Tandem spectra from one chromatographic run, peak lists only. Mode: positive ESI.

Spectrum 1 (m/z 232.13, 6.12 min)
201.0470 100
232.1270 68
214.1141 35
214.9772 10
186.0620 8
169.0842 7
190.1673 7
204.2369 6

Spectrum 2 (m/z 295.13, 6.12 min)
277.0862 100
276.1992 33
278.1057 20
249.0733 16
251.0827 9
233.0977 9
248.1294 8
250.2199 8
267.1484 8
147.0685 8
230.2512 7
259.1283 6
235.0670 5
263.0297 5
236.1086 5
234.0281 4

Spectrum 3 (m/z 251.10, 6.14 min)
233.0891 100
232.0861 15
234.0353 11
207.0952 10
205.0145 8
223.1080 5
190.0616 5
191.1465 5
206.2108 4
219.0558 4
215.0562 4

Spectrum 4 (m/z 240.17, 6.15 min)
221.9963 100
154.0048 68
222.9995 25
194.1221 12
195.0952 10
211.9528 9
198.0279 8
208.0987 8
196.0171 7
180.1648 7
204.9454 4
204.1464 4

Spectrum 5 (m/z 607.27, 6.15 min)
589.1091 100
590.1337 40
571.0714 28
563.2786 16
564.0629 7
588.3495 7
561.9031 7
545.1302 7
508.8871 5
561.1436 5
598.7064 5
490.4052 5
560.6332 5
497.1807 5
503.4018 5
554.1618 4
572.2372 4
553.1847 4

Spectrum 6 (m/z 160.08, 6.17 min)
141.9949 100
114.0592 23
143.0816 16
117.8620 12
132.1100 11
100.0171 9
101.8784 8
127.9897 8
98.1076 8
88.0638 8
117.0463 6
114.9807 5

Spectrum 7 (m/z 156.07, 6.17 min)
137.9130 100
113.9177 100
109.9272 28
127.9857 26
139.0209 19
114.9862 7
98.0093 7
113.0274 5
96.0231 5
111.0357 5
112.0833 5

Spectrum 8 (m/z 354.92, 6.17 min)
337.0607 100
336.1490 85
338.1015 20
309.1030 20
311.0877 16
319.1001 15
318.0112 13
310.1465 11
308.0987 10
293.1350 8
291.0699 8
294.1296 7
295.2566 6
346.1421 6
323.2200 5
322.1769 4
312.2182 4
290.2854 4

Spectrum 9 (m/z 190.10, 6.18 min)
119.9590 100
162.0399 59
172.0311 24
173.0103 9
145.9305 7
144.1317 4

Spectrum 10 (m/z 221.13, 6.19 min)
203.0018 100
175.0359 9
192.9825 8
177.0478 8
204.0121 7
202.1126 7
163.1019 6
175.9862 5
178.9470 4

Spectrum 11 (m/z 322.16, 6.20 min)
304.0825 100
276.0825 33
305.1037 16
286.0489 15
278.0102 15
262.0921 8
260.1315 5
294.2197 5
286.9707 4

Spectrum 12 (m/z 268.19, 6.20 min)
250.0765 100
208.0241 17
222.1121 13
224.1047 12
206.0682 10
232.0496 9
240.2976 9
251.0170 7
223.0844 6
210.1310 5
236.0826 4
180.1451 4

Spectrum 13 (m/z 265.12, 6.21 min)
247.0413 100
221.0296 13
219.0519 11
265.1198 11
120.0453 9
248.0178 7
233.0059 7
229.0856 6
205.0981 5
203.1513 5
201.0177 4

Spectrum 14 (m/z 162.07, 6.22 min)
119.8850 100
118.9378 35
143.9716 7
138.0541 5
133.9836 5

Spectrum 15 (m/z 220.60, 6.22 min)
203.0095 100
202.0639 57
179.0275 11
175.0011 11
193.0315 10
176.0911 10
192.0309 10
178.0299 10
177.1577 8
204.0614 6
161.0484 5
188.0081 5
161.9855 5
162.9993 5
131.1084 4
174.1268 4

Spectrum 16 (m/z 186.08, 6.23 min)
167.9949 100
125.9732 23
139.9398 16
144.0026 14
126.9010 8
169.0729 8
154.0844 6
158.0139 5
142.0251 5
150.0030 4

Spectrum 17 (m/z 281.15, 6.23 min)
263.0358 100
147.0226 52
264.0549 16
237.1829 12
165.0123 9
245.0328 9
235.1866 8
262.1650 6
253.1566 5
219.1650 5
222.0739 5
236.2363 4

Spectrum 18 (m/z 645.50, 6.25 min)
627.0256 100
628.0930 34
601.2657 19
609.3052 19
583.0234 14
500.0503 13
601.9643 12
610.0159 11
556.2589 9
599.8617 9
636.0800 8
533.9303 8
563.3741 7
612.9408 6
451.2339 5
573.2529 5
297.2287 5
397.0107 5
491.9801 4
502.8276 4
489.4874 4
591.1829 4

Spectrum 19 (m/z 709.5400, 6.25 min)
691.0786 100
692.0720 48
665.6431 11
665.0475 10
629.5162 7
692.9073 7
600.7087 6
565.3925 5
337.1470 5
329.9449 4
672.8804 4

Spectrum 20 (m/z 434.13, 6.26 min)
416.1617 100
417.1033 30
415.1167 28
398.2128 23
390.1257 17
388.0308 9
389.2844 9
374.1114 8
399.1429 6
372.0482 5
373.0073 5
380.8626 5
391.1229 5
317.0334 4
375.3075 4

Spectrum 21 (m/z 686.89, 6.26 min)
669.0870 100
668.0961 79
650.0862 33
670.2728 22
641.9146 22
642.4418 16
425.2420 16
651.3340 16
642.9619 13
607.6602 12
625.1556 11
643.6401 10
647.9312 9
677.0404 8
663.8893 8
626.7312 8
624.1197 7
640.0820 7
610.0397 7
503.0649 7
581.7291 6
611.5612 6
597.2927 6
550.2210 5
540.0655 5
571.3929 5
463.1359 5
622.1098 5
588.0496 5
604.9396 5
458.0698 5
454.2206 5
646.1308 4
526.0847 4
272.9189 4
560.7668 4

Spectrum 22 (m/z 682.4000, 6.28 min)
664.0426 100
665.1436 20
646.0098 15
646.8583 14
409.4181 8
629.2473 8
636.0269 8
639.2481 8
433.4539 7
673.3026 7
650.1755 6
485.3920 6
600.3400 6
390.3137 6
613.2275 6
230.1997 5
590.2343 5
628.2215 5
543.2962 5
578.4971 5
638.1465 5
416.2596 5
602.4813 5
340.2340 5
619.0410 4
287.9089 4
619.9759 4

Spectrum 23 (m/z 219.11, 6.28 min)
187.9922 100
201.0288 92
129.9529 90
131.9540 42
190.9955 42
176.9051 35
202.0169 29
200.0968 14
159.9889 12
173.0112 10
203.1008 9
174.0886 8
158.8940 8
186.9743 7
147.0891 7
176.1123 7
205.1051 7
175.1101 7
188.9323 6
134.9670 6
197.0670 6
157.0736 5
169.0979 5
163.0658 4

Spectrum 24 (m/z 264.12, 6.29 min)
246.0697 100
218.0712 17
232.1329 16
204.0683 16
220.1345 13
247.0519 11
236.1318 9
190.1326 8
227.9073 8
176.0417 7
202.0541 6
254.8303 6
178.0049 5
222.1657 5
234.0987 5
192.0321 4
219.0587 4

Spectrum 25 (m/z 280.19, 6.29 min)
262.0894 100
263.1631 14
234.1588 13
235.9896 12
244.1235 10
248.0228 8
146.9319 6
218.0239 5
220.2276 5

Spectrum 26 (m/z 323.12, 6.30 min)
305.1084 100
279.1176 15
277.1140 13
306.1227 12
304.1844 11
287.1373 10
263.1492 7
261.1332 6
262.0992 5
278.1076 4

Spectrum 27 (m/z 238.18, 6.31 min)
220.0575 100
178.1543 34
191.9956 18
221.1527 16
196.1629 14
138.0263 12
210.2176 12
194.1315 7
180.1403 6
229.0145 6
203.1372 5

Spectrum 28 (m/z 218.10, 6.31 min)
199.9857 100
167.8573 23
200.9494 21
186.0177 16
175.9503 13
189.9712 11
172.0677 10
162.0786 7
203.1040 6
173.1375 5
158.1246 4
126.1305 4

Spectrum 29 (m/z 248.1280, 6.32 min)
230.0243 100
206.0254 27
204.1269 13
231.0130 12
202.1092 12
188.1104 10
220.0560 8
203.1490 5
229.1462 5
205.1040 5
186.1346 4
192.0410 4
217.0740 4

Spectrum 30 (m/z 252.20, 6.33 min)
234.1425 100
178.0816 57
206.0422 13
235.2328 12
208.2062 9
220.0235 7
216.0724 7
192.1480 7
224.1770 6
194.0160 5
207.0933 4

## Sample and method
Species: Ircinia campana
Mass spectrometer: 7T LTQ FT Ultra, Thermo Fisher Scientific
Sample: material: seawater dissolved organic matter extract; method: reverse phase LC, positive ESI, FT-ICR; setting: near-shore hard bottom reef; treatment: inhalant reef water
Study: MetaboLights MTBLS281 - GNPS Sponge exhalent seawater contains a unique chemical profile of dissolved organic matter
